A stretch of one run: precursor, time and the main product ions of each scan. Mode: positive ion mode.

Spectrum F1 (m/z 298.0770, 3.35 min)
mz|Abundance
178.0514|999
121.0642|597
77.0401|122
179.0482|98
181.0739|85
164.9966|84
103.0527|78
91.0524|73
200.0737|70
172.0876|62

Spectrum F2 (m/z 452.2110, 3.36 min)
mz|Abundance
352.2188|999
213.0177|510
277.9819|510
434.1994|500
154.0471|468
318.1860|468
378.1841|437
434.2333|406
223.0786|385
362.9827|385

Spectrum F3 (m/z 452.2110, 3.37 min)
mz|Abundance
352.2262|999
153.0788|723
192.1149|504
434.2332|495
353.2361|438
391.1990|430
435.1376|422
320.2007|406
237.1973|357
435.2044|357

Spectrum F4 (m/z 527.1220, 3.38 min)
mz|Abundance
347.0778|999
347.1004|963
285.1332|805
283.0222|732
285.1447|631
245.1452|526
452.1729|441
176.9891|427
365.1166|427
483.1892|356

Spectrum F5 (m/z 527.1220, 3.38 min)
mz|Abundance
347.0875|999
283.0156|883
285.1353|542
467.1889|442
153.0621|418
286.1414|411
491.1754|403
284.0182|387
234.0877|325
176.9925|310

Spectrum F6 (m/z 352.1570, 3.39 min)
mz|Abundance
156.0712|999
124.0482|787
151.0812|778
99.0523|505
190.0935|454
119.0449|444
203.0313|434
307.0592|394
284.0728|374
173.0096|364

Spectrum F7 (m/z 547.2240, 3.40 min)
mz|Abundance
428.2083|999
293.1002|876
439.1729|856
531.2262|795
118.0928|713
229.1521|672
324.0293|632
391.0877|591
529.1273|591
415.1360|570

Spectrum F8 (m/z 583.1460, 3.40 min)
mz|Abundance
532.1660|999
361.0905|940
225.1152|932
180.0608|554
533.1780|540
569.5446|513
334.9779|472
407.1613|459
302.0009|445
549.1885|405

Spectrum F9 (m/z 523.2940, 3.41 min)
mz|Abundance
425.1736|999
329.1175|809
380.6807|793
381.1596|793
480.2487|730
479.2697|713
457.1288|682
184.1143|650
164.0791|634
487.1325|634

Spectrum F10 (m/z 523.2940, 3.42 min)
mz|Abundance
153.0966|999
321.1437|953
152.0559|790
349.1062|767
252.2548|697
107.0818|674
149.0522|674
73.0310|651
273.9944|627
437.1765|627

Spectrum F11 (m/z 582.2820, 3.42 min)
mz|Abundance
539.3010|999
582.2756|739
540.3102|555
416.1683|343
533.1945|287
361.0989|268
564.2783|268
379.1091|223
565.2907|218
325.1181|206

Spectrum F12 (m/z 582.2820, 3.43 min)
mz|Abundance
539.3016|999
379.1136|279
582.2781|220
565.2754|204
295.0976|200
432.1828|194
540.3120|191
497.2401|177
361.0898|167
379.0959|154

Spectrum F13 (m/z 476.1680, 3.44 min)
mz|Abundance
121.0637|999
121.0727|318
149.0245|188
166.1221|176
293.0675|71
149.0350|50
166.0717|46
103.0531|45
127.0421|45
415.1481|45

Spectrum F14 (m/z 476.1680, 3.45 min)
mz|Abundance
121.0660|999
166.1234|157
122.0684|74
149.0225|68
149.0284|49
221.0820|47
99.0455|39
332.0785|37
131.1347|36
166.1370|36

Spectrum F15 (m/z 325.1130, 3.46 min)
mz|Abundance
191.0877|999
191.0778|362
280.0999|153
307.1532|147
261.0634|115
112.1192|111
165.0613|87
233.1154|82
249.0760|82
192.0926|81

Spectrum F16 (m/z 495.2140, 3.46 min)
mz|Abundance
214.1436|999
331.1436|606
339.1488|584
478.2429|584
367.1794|550
371.1269|528
308.1233|516
277.1683|438
372.0929|426
441.2337|426

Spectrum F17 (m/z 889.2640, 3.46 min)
mz|Abundance
889.2685|999
229.0870|64
446.0521|51
739.5328|41
886.5741|41
104.1122|40
397.0555|32
533.1376|32
617.1507|32
705.3041|32

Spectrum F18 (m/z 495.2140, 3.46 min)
mz|Abundance
392.2279|999
369.3074|871
214.1447|859
386.1532|820
384.1557|807
455.1469|807
208.0523|743
259.0529|730
419.1806|678
147.0436|589

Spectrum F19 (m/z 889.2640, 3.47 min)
mz|Abundance
889.2626|999
644.1965|81
871.5818|49
643.7800|42
570.1110|40
648.1733|37
328.1884|36
542.6456|36
595.2510|35
580.9995|34

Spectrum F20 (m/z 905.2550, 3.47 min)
mz|Abundance
905.2540|999
888.3335|178
316.1900|56
580.2766|53
888.3757|52
157.0526|50
279.0747|45
595.1888|40
601.6146|40
543.6395|39

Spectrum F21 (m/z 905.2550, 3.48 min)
mz|Abundance
905.2610|999
739.2243|70
712.2954|59
786.0856|55
661.0419|50
133.0630|47
726.2102|41
830.1061|41
566.1059|39
588.2457|39

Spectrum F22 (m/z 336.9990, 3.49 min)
mz|Abundance
309.0788|999
207.0701|432
310.0825|271
281.0813|231
207.0601|210
175.0428|208
278.1514|135
207.0863|122
91.0552|101
208.0624|95

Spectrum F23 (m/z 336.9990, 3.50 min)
mz|Abundance
309.0745|999
207.0669|540
281.0769|235
281.0898|169
175.0399|140
310.0890|94
310.0754|92
207.0559|86
278.1395|80
119.0458|66

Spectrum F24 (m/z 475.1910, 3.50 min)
mz|Abundance
313.0703|999
338.0775|218
132.0685|209
265.0746|198
177.0174|183
309.1751|178
426.1673|152
240.1362|146
277.1646|132
345.1121|132

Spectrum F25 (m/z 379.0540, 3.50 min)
mz|Abundance
283.0673|999
361.0690|890
333.0852|320
362.0683|294
323.0944|278
270.0614|261
333.0680|261
271.0589|217
109.1028|209
188.9833|201

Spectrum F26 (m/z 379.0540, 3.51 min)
mz|Abundance
283.0593|999
361.0729|846
323.0895|731
283.0728|563
284.0659|528
271.0565|416
324.0914|319
310.0897|290
333.0801|289
351.0805|284

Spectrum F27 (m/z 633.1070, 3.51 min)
mz|Abundance
551.0099|999
471.0477|625
456.2335|528
556.0903|528
618.1661|528
214.1395|500
471.0852|469
550.6882|442
565.4462|413
578.1575|327

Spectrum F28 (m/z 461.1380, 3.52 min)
mz|Abundance
403.1517|999
380.1634|698
242.0940|666
272.0771|656
404.1541|656
157.0517|465
245.0973|444
259.9756|412
271.0899|412
403.1660|411

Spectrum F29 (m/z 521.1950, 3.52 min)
mz|Abundance
399.2598|999
521.1924|947
316.1873|741
305.1247|706
321.1072|689
503.2498|620
167.0362|603
389.1603|603
155.0803|569
305.1691|569

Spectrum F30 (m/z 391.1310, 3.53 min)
mz|Abundance
315.1442|999
334.1656|591
145.0273|503
373.0925|352
217.1117|312
333.1512|304
146.0997|296
180.1049|296
377.2697|296
304.1371|288

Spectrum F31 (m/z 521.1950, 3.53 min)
mz|Abundance
521.1934|999
291.1166|396
385.4399|380
486.0322|357
339.0816|341
499.7794|341
177.0588|333
278.0321|317
127.0590|309
477.1668|309

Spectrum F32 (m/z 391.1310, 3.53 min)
mz|Abundance
333.1555|999
374.2125|799
224.0488|606
287.1072|524
246.9696|514
217.1075|479
147.0421|468
249.1283|413
261.1205|386
155.0901|358

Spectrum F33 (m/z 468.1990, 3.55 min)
mz|Abundance
321.0758|999
295.0961|494
408.2119|183
366.1794|178
295.1100|172
322.0786|156
450.2096|92
451.1946|75
451.2090|71
157.1033|68

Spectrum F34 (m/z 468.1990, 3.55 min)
mz|Abundance
321.0718|999
321.0846|458
296.0968|220
295.0959|213
384.7709|141
322.0710|119
209.0971|115
114.1055|105
293.0833|102
408.1859|96

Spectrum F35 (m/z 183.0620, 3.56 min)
mz|Abundance
115.0588|999
115.0509|764
97.9686|280
168.0757|266
116.0555|248
100.9309|138
142.0679|124
156.0806|124
100.9397|115
56.9457|107

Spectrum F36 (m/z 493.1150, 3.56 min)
mz|Abundance
241.1079|999
262.0438|521
213.1368|511
447.1732|479
215.1315|458
249.0709|448
365.1174|427
83.0546|406
285.1239|375
348.0884|375

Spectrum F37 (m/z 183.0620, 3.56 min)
mz|Abundance
115.0539|999
142.0656|343
97.9688|308
168.0711|279
124.8963|215
56.9423|202
100.9307|188
95.0249|179
100.9373|160
108.0371|144

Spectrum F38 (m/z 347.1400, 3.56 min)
mz|Abundance
231.0866|999
289.1345|895
347.1422|879
221.0853|865
266.1564|820
217.0199|746
266.1048|701
247.0669|686
230.2029|641
137.0562|596

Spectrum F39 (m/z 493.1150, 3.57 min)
mz|Abundance
400.0328|999
256.0966|704
341.1111|542
191.0781|476
241.1102|476
459.4772|438
401.1125|428
292.1531|352
158.0434|314
242.1039|314

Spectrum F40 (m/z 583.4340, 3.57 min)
mz|Abundance
487.6766|999
145.0367|804
440.1961|735
540.2956|689
500.2006|655
415.1506|540
241.1049|494
361.0999|460
450.2480|448
453.3370|448

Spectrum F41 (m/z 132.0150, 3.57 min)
mz|Abundance
117.0567|999
117.0628|539
77.0377|473
104.0485|460
115.0556|230
130.0664|197
90.0441|139
77.0428|111
104.0587|109
102.0354|103

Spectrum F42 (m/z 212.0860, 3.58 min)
mz|Abundance
119.0615|999
195.0992|227
195.0889|172
94.0670|155
169.1664|140
92.0508|130
167.0661|128
167.0868|121
167.0570|99
84.9571|93

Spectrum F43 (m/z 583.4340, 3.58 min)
mz|Abundance
357.2991|999
502.1867|726
350.1319|679
241.1001|641
246.0611|556
369.1958|462
392.0636|386
100.1220|339
404.2037|330
520.4047|330

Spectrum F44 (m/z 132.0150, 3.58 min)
mz|Abundance
117.0617|999
117.0546|866
104.0505|413
90.0461|300
77.0387|260
115.0574|231
115.0515|215
130.0692|155
90.0505|141
118.0591|127

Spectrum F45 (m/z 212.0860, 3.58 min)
mz|Abundance
119.0625|999
91.0567|451
195.0939|328
92.0488|281
176.0631|251
145.0230|225
167.0580|215
154.1666|188
94.0648|179
169.1717|173

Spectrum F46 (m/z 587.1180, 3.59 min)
mz|Abundance
569.1292|999
570.1353|326
551.1189|323
533.1043|142
533.1196|133
424.1094|117
505.1777|115
479.0888|114
488.2394|90
510.1181|88

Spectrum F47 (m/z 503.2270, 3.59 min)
mz|Abundance
479.2269|999
336.1788|973
114.1042|592
322.1678|513
319.1443|504
318.1580|494
337.1796|490
168.1465|460
192.0785|451
207.0775|442

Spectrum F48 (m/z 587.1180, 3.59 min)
mz|Abundance
569.1288|999
570.1328|331
497.1189|320
551.1213|199
467.0977|163
449.0970|136
451.1866|105
570.2160|103
533.1232|94
420.0745|82

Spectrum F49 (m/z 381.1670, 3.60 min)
mz|Abundance
253.1499|999
237.1574|510
280.0706|289
283.1912|276
300.2027|269
333.9201|269
236.0970|255
240.1627|248
126.0499|227
149.0776|227

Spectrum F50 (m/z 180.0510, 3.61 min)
mz|Abundance
91.0582|999
93.0701|640
121.0644|421
152.0688|379
121.0729|370
77.0374|275
91.0513|269
162.0854|193
103.0592|183
82.0687|173

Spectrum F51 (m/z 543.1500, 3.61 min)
mz|Abundance
461.0967|999
132.1044|852
476.1792|852
159.0662|786
108.0797|705
214.1408|705
468.3335|688
278.0970|672
335.1246|672
410.1136|672

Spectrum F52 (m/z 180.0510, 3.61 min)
mz|Abundance
121.0657|999
91.0554|637
103.0544|442
77.0397|122
151.0584|120
93.0749|118
77.0453|104
154.0626|84
152.0623|73
152.0782|72

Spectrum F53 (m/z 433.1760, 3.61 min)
mz|Abundance
153.0995|999
171.0833|649
262.0534|579
363.1693|569
81.0315|489
216.1380|430
388.1701|399
145.0504|390
182.0231|380
330.0263|380

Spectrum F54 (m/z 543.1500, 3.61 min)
mz|Abundance
190.1320|999
151.0404|713
263.0593|682
334.1097|634
343.1636|555
412.0877|555
417.0838|523
499.1827|523
526.2544|523
394.1190|492

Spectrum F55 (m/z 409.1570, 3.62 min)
mz|Abundance
84.0974|999
392.1758|433
278.0833|404
352.0929|276
138.0643|255
392.1597|247
194.1242|239
115.0446|229
154.0528|229
203.0573|229

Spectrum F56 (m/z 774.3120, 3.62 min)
mz|Abundance
774.3181|999
756.3037|530
232.1539|391
214.1411|237
756.3330|166
214.1507|122
496.2304|103
757.3015|84
765.2995|84
264.1123|72

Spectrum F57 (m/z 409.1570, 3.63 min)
mz|Abundance
194.1211|999
307.1415|789
293.1763|745
366.1709|543
149.0269|471
392.1698|471
211.0923|434
302.1610|434
192.0972|384
184.0690|347

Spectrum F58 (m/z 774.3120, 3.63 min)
mz|Abundance
774.3177|999
756.3032|708
232.1537|292
214.1453|286
757.3256|245
629.8771|129
757.2975|105
279.0942|83
478.2826|83
708.7341|80

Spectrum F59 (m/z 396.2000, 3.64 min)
mz|Abundance
326.1858|999
221.0850|703
203.0414|520
242.0408|520
379.2039|507
218.0452|489
134.0570|486
201.0521|479
70.0629|458
229.1530|438

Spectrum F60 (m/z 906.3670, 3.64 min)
mz|Abundance
906.3754|999
888.3682|563
570.1777|255
232.1560|227
889.3521|138
857.4103|118
346.1859|115
147.0539|100
488.0363|100
645.3357|92

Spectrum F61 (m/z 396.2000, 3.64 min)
mz|Abundance
396.2043|999
266.1926|376
267.1834|362
147.0802|310
204.1140|310
140.9224|304
114.0610|278
149.0243|278
152.0478|278
181.1346|271

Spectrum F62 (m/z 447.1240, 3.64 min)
mz|Abundance
215.0552|999
273.0930|869
179.0310|855
179.0432|555
345.0462|526
396.1616|409
193.0514|394
343.1083|374
390.1134|365
315.1247|351

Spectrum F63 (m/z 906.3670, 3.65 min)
mz|Abundance
906.3718|999
888.3476|238
889.3928|194
232.1557|156
888.3878|147
889.3554|139
181.8997|100
346.1907|98
419.7704|75
890.7634|70

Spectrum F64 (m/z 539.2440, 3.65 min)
mz|Abundance
476.2246|999
311.0943|924
366.1487|904
521.2275|865
495.2246|679
378.1079|641
351.0469|565
507.1321|565
185.1039|547
215.1474|547

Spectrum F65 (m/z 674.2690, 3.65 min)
mz|Abundance
674.2772|999
656.2773|133
323.1362|83
174.0766|79
279.0856|74
560.2659|67
196.1330|65
119.0478|57
458.1681|57
267.0690|52

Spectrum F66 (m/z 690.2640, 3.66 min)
mz|Abundance
690.2656|999
566.2058|368
232.1567|271
659.6156|231
510.2680|194
519.2035|194
112.1167|190
226.1543|169
296.1194|169
584.2862|169

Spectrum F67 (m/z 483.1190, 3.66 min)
mz|Abundance
465.1788|999
114.0907|652
466.1848|565
466.1592|464
432.2589|430
465.2009|402
467.3275|396
184.0684|395
214.1474|367
318.1378|261

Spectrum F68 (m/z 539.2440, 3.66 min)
mz|Abundance
482.2091|999
191.0843|926
292.0369|823
211.1366|735
184.1291|720
324.0896|705
211.0921|646
502.2133|617
114.0645|603
293.1566|603

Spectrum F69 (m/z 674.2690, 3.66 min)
mz|Abundance
674.2789|999
656.2571|109
147.0403|96
656.2917|75
342.1768|72
468.0093|52
147.0498|45
132.0691|44
178.1260|44
647.3312|44

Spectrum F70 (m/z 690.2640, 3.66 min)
mz|Abundance
690.2608|999
498.1675|397
232.1541|386
566.7611|264
468.6987|238
530.2718|212
531.2169|206
625.0755|206
672.2682|201
348.1888|190

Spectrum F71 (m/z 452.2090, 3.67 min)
mz|Abundance
352.2275|999
252.2066|643
435.2212|270
353.2298|160
83.0534|116
316.0724|104
412.0670|94
253.2026|86
237.9769|84
112.0941|82

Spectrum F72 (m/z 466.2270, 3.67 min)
mz|Abundance
210.0430|999
449.1840|532
180.0364|524
449.2489|516
186.9936|492
395.2362|460
352.2253|411
87.1023|387
310.1117|387
450.2303|347

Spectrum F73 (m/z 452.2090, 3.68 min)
mz|Abundance
252.2066|999
352.2230|664
435.2267|268
353.2262|228
225.0835|104
282.0930|90
257.1224|85
393.1655|79
411.1346|79
264.1162|74

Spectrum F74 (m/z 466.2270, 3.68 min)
mz|Abundance
324.1978|999
346.9927|999
266.1096|867
160.1158|811
352.2236|773
355.9718|716
221.0408|679
429.0357|679
230.0773|660
221.0626|641

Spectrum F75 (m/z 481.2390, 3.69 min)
mz|Abundance
309.2556|999
310.2572|123
227.1742|97
475.6987|67
410.1821|52
147.0439|48
153.0698|46
310.2736|43
171.1105|42
210.1488|42

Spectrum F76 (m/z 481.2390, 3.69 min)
mz|Abundance
309.2559|999
227.1749|139
438.2372|123
210.1451|82
147.0486|72
147.0418|58
289.1594|57
420.2112|56
438.0924|53
463.2642|48

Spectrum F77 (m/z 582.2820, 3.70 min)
mz|Abundance
539.2977|999
540.3011|240
295.0980|102
295.1129|79
408.1977|60
321.0759|49
565.2906|47
132.1245|45
565.2723|38
402.1773|37

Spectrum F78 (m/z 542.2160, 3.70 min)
mz|Abundance
147.0425|999
196.1327|308
172.1333|265
428.1351|219
147.0513|217
315.1855|209
524.2252|198
178.1196|173
258.2177|170
392.1697|170

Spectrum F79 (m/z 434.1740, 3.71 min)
mz|Abundance
145.0508|999
119.0489|645
253.1154|569
241.0989|557
346.1784|544
392.1160|531
232.9995|519
328.1021|519
87.0588|506
351.1401|493

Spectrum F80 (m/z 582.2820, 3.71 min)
mz|Abundance
539.2989|999
540.2991|192
295.1038|124
408.1939|73
565.2654|61
321.0785|58
565.3043|58
470.3767|48
151.0855|44
114.1043|43

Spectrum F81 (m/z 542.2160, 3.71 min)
mz|Abundance
542.2211|999
147.0430|907
147.0561|375
214.1468|306
425.0250|264
264.1616|251
232.1550|239
524.2123|201
237.1223|188
279.0908|183

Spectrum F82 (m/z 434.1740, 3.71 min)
mz|Abundance
145.0510|999
139.0160|991
97.0285|772
267.1301|572
257.9274|505
367.0537|467
85.0342|429
331.1581|429
258.1267|419
169.0561|410

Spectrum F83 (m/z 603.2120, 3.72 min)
mz|Abundance
585.2123|999
147.0491|642
352.0613|584
96.0458|537
266.0952|480
447.1221|462
455.1022|443
337.1186|424
549.7861|415
417.1482|396

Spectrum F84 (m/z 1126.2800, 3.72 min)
mz|Abundance
1126.2689|999
663.0735|364
1077.7367|313
1117.5354|313
928.9824|279
1123.5974|262
728.1964|254
863.0239|254
900.1508|237
1119.9894|237

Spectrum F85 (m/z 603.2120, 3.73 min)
mz|Abundance
603.2139|999
329.1559|392
515.1431|356
516.2386|300
449.6507|239
469.0522|208
175.0353|202
362.1867|202
193.1288|190
86.1001|184

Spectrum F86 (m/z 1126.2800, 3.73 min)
mz|Abundance
1126.2679|999
1117.0037|361
1047.7631|183
937.6956|152
995.0247|147
520.7139|134
1042.5682|134
1123.9542|134
1124.1436|134
1115.6295|125

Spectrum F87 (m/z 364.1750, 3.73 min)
mz|Abundance
137.0639|999
276.1701|744
347.1807|581
214.1425|569
287.0724|558
213.0957|488
178.0951|453
256.0851|418
269.1133|418
275.0783|418

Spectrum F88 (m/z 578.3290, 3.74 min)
mz|Abundance
439.1726|999
496.6680|710
222.1452|698
568.6611|618
321.7396|552
133.0893|530
335.1240|526
507.2029|513
406.6800|500
287.0878|486

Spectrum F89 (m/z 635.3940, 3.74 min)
mz|Abundance
576.3757|999
272.1153|942
395.1940|656
449.2495|599
281.1533|528
466.6505|442
548.2080|442
600.3312|428
498.1851|414
617.2777|414

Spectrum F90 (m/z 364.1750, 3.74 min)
mz|Abundance
347.2079|999
238.1518|584
214.1441|577
263.0733|538
165.0126|486
154.0723|428
182.0926|402
162.0479|344
236.0443|344
246.1590|344

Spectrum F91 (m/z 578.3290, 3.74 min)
mz|Abundance
166.0889|999
111.0498|890
215.1330|890
525.1473|890
499.2869|858
534.2991|687
302.0825|655
261.1342|640
349.1461|640
133.0860|624

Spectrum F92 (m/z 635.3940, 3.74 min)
mz|Abundance
635.4017|999
287.2154|310
485.1299|216
484.2372|96
471.1040|91
378.2499|85
185.0921|82
617.2507|80
281.2258|76
599.2744|73

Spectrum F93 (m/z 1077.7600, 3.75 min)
mz|Abundance
1077.7627|999
1075.5977|279
1019.1823|170
1073.9966|84
1031.5488|81
1021.0710|71
914.0452|44
955.1224|36
280.1065|33
690.8307|31

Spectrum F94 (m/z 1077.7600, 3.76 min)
mz|Abundance
1077.7476|999
1032.0582|118
1064.9321|89
1031.0803|79
1067.5784|72
264.1135|67
1043.9216|67
1074.7577|67
817.3317|65
1075.0729|65

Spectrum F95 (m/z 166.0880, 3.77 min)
mz|Abundance
84.9617|999
109.0519|327
109.0611|180
122.0617|103
103.0603|99
121.0635|98
91.0538|93
80.0502|81
91.0612|75
97.0460|55

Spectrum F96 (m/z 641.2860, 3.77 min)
mz|Abundance
309.1056|999
468.1357|749
598.4658|661
530.4583|632
597.4534|602
476.1742|485
515.0094|485
162.0913|456
579.2261|441
249.2062|426

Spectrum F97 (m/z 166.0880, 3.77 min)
mz|Abundance
109.0552|999
84.9575|807
84.9626|672
108.0447|222
91.0517|216
121.0651|190
91.0589|174
79.0566|148
77.0426|129
57.0509|116

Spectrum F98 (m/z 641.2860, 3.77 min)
mz|Abundance
641.2928|999
624.2664|127
583.3232|96
325.1936|90
624.1600|79
175.0915|70
563.3246|49
581.6295|48
547.7163|46
332.1690|45

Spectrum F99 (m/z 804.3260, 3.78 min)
mz|Abundance
804.3242|999
786.3257|601
787.3273|324
214.1424|115
522.7185|106
232.1542|104
215.1507|102
127.0769|99
309.0946|93
177.0572|90

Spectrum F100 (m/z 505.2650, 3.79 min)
mz|Abundance
225.1702|999
505.2625|968
294.1689|761
370.1449|712
389.2347|712
447.1277|674
72.0533|649
447.1469|574
280.0419|562
487.1672|537

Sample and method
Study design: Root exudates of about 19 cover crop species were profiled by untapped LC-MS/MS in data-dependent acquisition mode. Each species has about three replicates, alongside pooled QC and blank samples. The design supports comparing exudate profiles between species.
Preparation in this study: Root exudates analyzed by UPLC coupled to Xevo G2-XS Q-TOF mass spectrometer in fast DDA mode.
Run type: pooled QC
Project: CoverCrop RootExudates LCMS/MS DDA
Tags: cover crops
